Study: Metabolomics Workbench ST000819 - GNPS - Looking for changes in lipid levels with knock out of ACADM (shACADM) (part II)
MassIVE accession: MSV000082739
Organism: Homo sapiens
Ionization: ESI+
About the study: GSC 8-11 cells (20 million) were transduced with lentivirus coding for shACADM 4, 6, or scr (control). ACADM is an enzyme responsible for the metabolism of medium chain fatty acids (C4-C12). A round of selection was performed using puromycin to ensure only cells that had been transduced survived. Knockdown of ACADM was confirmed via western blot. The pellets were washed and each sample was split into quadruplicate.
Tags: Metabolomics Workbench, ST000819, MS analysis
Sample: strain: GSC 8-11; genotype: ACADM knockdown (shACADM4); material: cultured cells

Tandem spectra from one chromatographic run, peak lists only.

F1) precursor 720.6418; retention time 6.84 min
idx|mz|RA
1|184.0726|100
2|718.2823|12
3|579.5255|10
4|124.9997|8
5|482.3588|6
6|86.0984|4
7|537.5220|3
8|185.0738|3

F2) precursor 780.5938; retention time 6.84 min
idx|mz|RA
1|722.5962|100
2|639.5411|31
3|184.0724|12
4|721.5935|12
5|763.5643|10
6|564.5412|6
7|185.0775|3
8|495.2880|3

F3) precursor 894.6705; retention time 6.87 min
idx|mz|RA
1|836.6146|100
2|709.6105|12
3|184.0724|8

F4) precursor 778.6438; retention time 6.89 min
idx|mz|RA
1|720.5895|100
2|184.0730|14
3|637.5522|10
4|414.3083|2

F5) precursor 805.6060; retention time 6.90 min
idx|mz|RA
1|747.6086|100
2|788.5799|22
3|589.5545|18
4|184.0729|12
5|520.3007|9
6|746.6039|7
7|102.0553|4
8|352.3218|3

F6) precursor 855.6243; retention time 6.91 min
idx|mz|RA
1|797.6231|100
2|768.5532|32
3|838.5929|31
4|627.5330|28
5|639.5702|22
6|570.3201|11
7|184.0727|9
8|796.6137|6
9|102.0554|5
10|352.3206|5
11|389.3026|3
12|670.5838|2

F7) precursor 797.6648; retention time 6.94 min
idx|mz|RA
1|184.0732|100
2|656.5589|81
3|655.5538|16
4|654.5520|16
5|185.0763|16
6|608.5674|12
7|795.0648|3

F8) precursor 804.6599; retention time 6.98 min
idx|mz|RA
1|746.6042|100
2|804.6569|18
3|184.0728|12

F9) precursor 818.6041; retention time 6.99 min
idx|mz|RA
1|818.5990|100
2|633.5807|53
3|760.5831|18
4|184.0731|7
5|759.5286|3
6|677.5458|1

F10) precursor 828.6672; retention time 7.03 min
idx|mz|RA
1|770.6053|100
2|184.0729|16
3|387.2884|7
4|768.6006|7
5|442.3051|5
6|687.5783|5
7|629.5546|3
8|643.5758|3

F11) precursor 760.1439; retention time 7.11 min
idx|mz|RA
1|184.0730|100
2|618.5471|7
3|124.9993|2
4|185.0745|2

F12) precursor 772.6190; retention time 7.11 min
idx|mz|RA
1|772.6108|100
2|631.5560|47
3|184.0731|22
4|630.5524|6
5|629.5488|5
6|770.1370|1
